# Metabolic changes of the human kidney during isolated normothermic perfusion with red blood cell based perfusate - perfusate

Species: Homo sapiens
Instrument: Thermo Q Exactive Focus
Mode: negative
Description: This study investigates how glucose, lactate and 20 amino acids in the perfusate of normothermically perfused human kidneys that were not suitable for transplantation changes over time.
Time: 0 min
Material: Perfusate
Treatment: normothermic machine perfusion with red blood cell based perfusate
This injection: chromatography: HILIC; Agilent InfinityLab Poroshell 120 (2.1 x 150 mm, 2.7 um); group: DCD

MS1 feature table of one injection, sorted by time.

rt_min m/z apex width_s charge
12.40 652.767 1.2e5 6 -
12.40 100.009 1.1e5 4 -
12.40 229.119 8.6e4 7 -
12.40 162.939 6.1e4 4 -
12.40 221.104 3.8e4 5 -
12.40 612.819 3.6e4 4 -
12.40 338.950 3.3e4 2 -
12.40 180.952 8.5e4 5 -
12.40 214.939 5.8e4 5 -
12.40 135.030 3.6e4 3 -
12.41 134.973 8.2e4 7 -
12.41 141.059 7.9e4 5 -
12.41 228.004 4.7e4 4 -
12.41 134.865 4.2e4 9 -
12.41 151.040 3.5e4 4 -
12.41 82.003 9.8e4 3 -
12.41 734.769 4.0e4 3 -
12.42 220.944 2.7e5 9 -
12.42 374.906 1.7e5 7 -
12.42 302.947 1.6e5 10 -
12.42 373.906 1.3e5 8 -
12.42 340.858 8.0e4 5 -
12.42 145.061 6.2e4 2 -
12.42 354.892 6.0e4 2 -
12.42 368.920 5.5e4 6 -
12.42 603.982 4.7e4 6 -
12.42 346.938 4.5e4 3 -
12.42 317.976 3.6e4 2 -
12.42 443.831 3.6e4 2 -
12.42 96.977 3.0e4 3 -
12.42 378.898 1.4e5 7 -
12.42 159.077 1.0e5 9 -
12.42 286.916 9.7e4 7 -
12.42 536.825 8.8e4 7 -
12.42 454.822 8.6e4 5 -
12.42 526.079 5.9e4 8 -
12.42 135.045 5.4e4 4 -
12.42 248.057 5.4e4 10 -
12.42 264.934 4.9e4 6 -
12.42 314.889 4.5e4 6 -
12.42 236.971 4.1e4 3 -
12.42 556.898 3.9e4 5 -
12.43 140.969 1.3e5 2 -
12.43 435.844 7.8e4 5 -
12.43 404.003 6.1e4 7 -
12.43 318.895 5.8e4 6 -
12.43 422.862 5.6e4 8 -
12.43 219.175 4.8e4 10 -
12.43 578.880 4.4e4 3 -
12.43 74.033 4.1e4 11 -
12.43 592.830 2.1e5 18 -
12.43 356.890 1.2e5 9 -
12.43 596.845 1.2e5 7 -
12.43 424.853 1.1e5 5 -
12.43 400.880 9.0e4 6 -
12.43 115.076 8.9e4 34 -
12.43 548.061 4.4e4 5 -
12.43 312.879 4.2e4 2 -
12.43 681.968 4.1e4 6 -
12.44 163.087 1.2e5 85 -
12.44 162.978 7.8e4 16 -
12.44 159.102 6.2e4 3 -
12.44 618.827 5.8e4 4 -
12.44 395.888 1.1e5 10 -
12.44 420.882 1.1e5 6 -
12.44 76.979 7.8e4 5 -
12.44 224.096 5.5e4 19 -
12.44 254.371 5.0e4 18 -
12.44 145.051 3.6e4 2 -
12.45 240.992 1.6e5 8 -
12.45 588.009 1.5e5 25 -
12.45 322.000 1.2e5 9 -
12.45 396.888 1.1e5 11 -
12.45 241.217 5.1e4 4 -
12.45 86.975 4.8e4 3 -
12.45 116.035 4.5e4 5 -
12.45 177.983 4.9e4 4 -
12.46 540.924 1.2e5 8 -
12.46 196.866 9.3e4 6 -
12.46 280.984 7.2e4 10 -
12.46 452.063 4.0e4 4 -
12.46 229.002 3.2e4 4 -
12.46 480.904 2.4e5 8 -
12.46 306.902 2.0e5 6 -
12.46 140.981 1.4e5 4 -
12.47 178.972 2.8e5 29 -
12.47 614.812 2.0e5 25 -
12.47 82.003 1.5e5 6 -
12.47 644.908 8.5e4 8 -
12.47 417.869 8.4e4 20 -
12.47 466.953 5.9e4 10 -
12.47 440.898 5.6e4 2 -
12.47 113.024 4.2e4 2 -
12.48 169.011 6.1e4 4 -
12.48 317.976 5.4e4 4 -
12.48 205.160 5.2e4 2 -
12.48 459.925 4.0e4 7 -
12.48 143.999 8.8e4 8 -
12.48 452.080 5.4e4 4 -
12.48 460.903 3.8e4 3 -
12.49 442.992 1.6e5 9 -
12.49 562.906 1.4e5 10 -
12.49 193.911 7.2e4 2 -
12.49 85.029 4.3e4 4 -
12.49 301.927 1.5e5 20 -
12.49 147.066 1.1e5 26 -
12.49 302.927 9.2e4 3 -
12.49 161.046 8.7e4 5 -
12.49 90.028 6.0e4 19 -
12.49 88.040 4.2e4 2 -
12.50 171.027 9.5e4 7 -
12.50 499.873 7.5e4 16 -
12.50 254.897 5.2e4 5 -
12.50 94.990 5.2e4 4 -
12.50 279.067 5.1e4 7 -
12.50 224.096 4.7e4 3 -
12.50 347.903 4.3e4 3 -
12.50 258.964 1.7e5 32 -
12.50 508.964 1.2e5 10 -
12.50 511.108 7.6e4 2 -
12.50 113.993 3.3e4 2 -
12.51 418.871 8.7e4 10 -
12.51 101.010 7.3e4 18 -
12.51 493.994 4.9e4 1 -
12.51 254.371 4.6e4 5 -
12.51 566.027 1.5e5 24 -
12.51 222.933 6.7e4 6 -
12.51 134.973 6.2e4 11 -
12.51 76.979 5.9e4 4 -
12.51 223.111 4.9e4 2 -
12.52 362.924 2.2e5 22 -
12.52 143.023 2.0e5 24 -
12.52 426.961 2.0e5 10 -
12.52 178.928 1.3e5 23 -
12.52 423.928 1.2e5 2 -
12.52 196.864 1.1e5 3 -
12.52 444.952 1.0e5 13 -
12.52 384.950 9.5e4 8 -
12.52 485.026 7.7e4 12 -
12.52 478.841 7.5e4 9 -
12.52 466.934 6.0e4 6 -
12.52 250.145 5.9e4 20 -
12.52 278.817 5.7e4 4 -
12.52 188.059 5.4e4 10 -
12.52 413.004 4.5e4 3 -
12.52 149.072 9.2e4 18 -
12.52 222.930 8.1e4 19 -
12.52 201.025 5.6e4 5 -
12.52 116.035 4.8e4 3 -
12.53 156.997 2.5e5 11 -
12.53 116.972 1.4e5 16 -
12.53 84.991 1.3e5 23 -
12.53 369.980 6.8e4 14 -
12.53 311.086 5.2e4 11 -
12.53 99.033 3.4e4 4 -
12.53 82.003 1.9e5 2 -
12.53 241.217 4.5e4 5 -
12.54 427.857 1.3e5 9 -
12.54 159.939 1.0e5 17 -
12.54 219.175 5.2e4 7 -
12.54 344.319 5.2e4 3 -
12.54 568.914 2.2e5 10 -
12.54 232.979 1.7e5 12 -
12.54 383.930 1.5e5 12 -
12.54 173.957 1.0e5 13 -
12.54 553.011 1.0e5 4 -
12.54 670.010 8.7e4 20 -
12.54 590.967 7.1e4 8 -
12.54 119.070 6.1e4 28 -
12.54 567.006 6.1e4 5 -
12.54 364.903 5.5e4 3 -
12.54 332.910 5.3e4 3 -
12.54 680.954 4.5e4 3 -
12.55 174.896 2.2e5 2 -
12.55 329.987 1.9e5 16 -
12.55 485.003 1.3e5 12 -
12.55 282.957 1.1e5 9 -
12.55 330.989 1.0e5 6 -
12.55 118.927 9.3e4 7 -
12.55 471.009 8.7e4 4 -
12.55 591.024 7.3e4 4 -
12.55 428.932 7.3e4 7 -
12.55 448.950 7.2e4 9 -
12.55 171.986 7.0e4 4 -
12.55 380.877 5.2e4 3 -
12.55 364.961 5.0e4 4 -
12.56 510.106 2.6e5 19 1
12.56 183.013 1.6e5 24 -
12.56 373.010 1.6e5 13 -
12.56 124.001 1.6e5 24 -
12.56 662.874 1.5e5 14 -
12.56 369.084 1.5e5 36 -
12.56 389.030 1.5e5 10 -
12.56 362.948 1.5e5 18 -
12.56 154.062 1.3e5 28 -
12.56 84.009 1.1e5 12 -
12.56 410.887 1.1e5 3 -
12.56 196.864 1.0e5 18 -
12.56 123.026 9.3e4 11 -
12.56 347.019 9.0e4 17 -
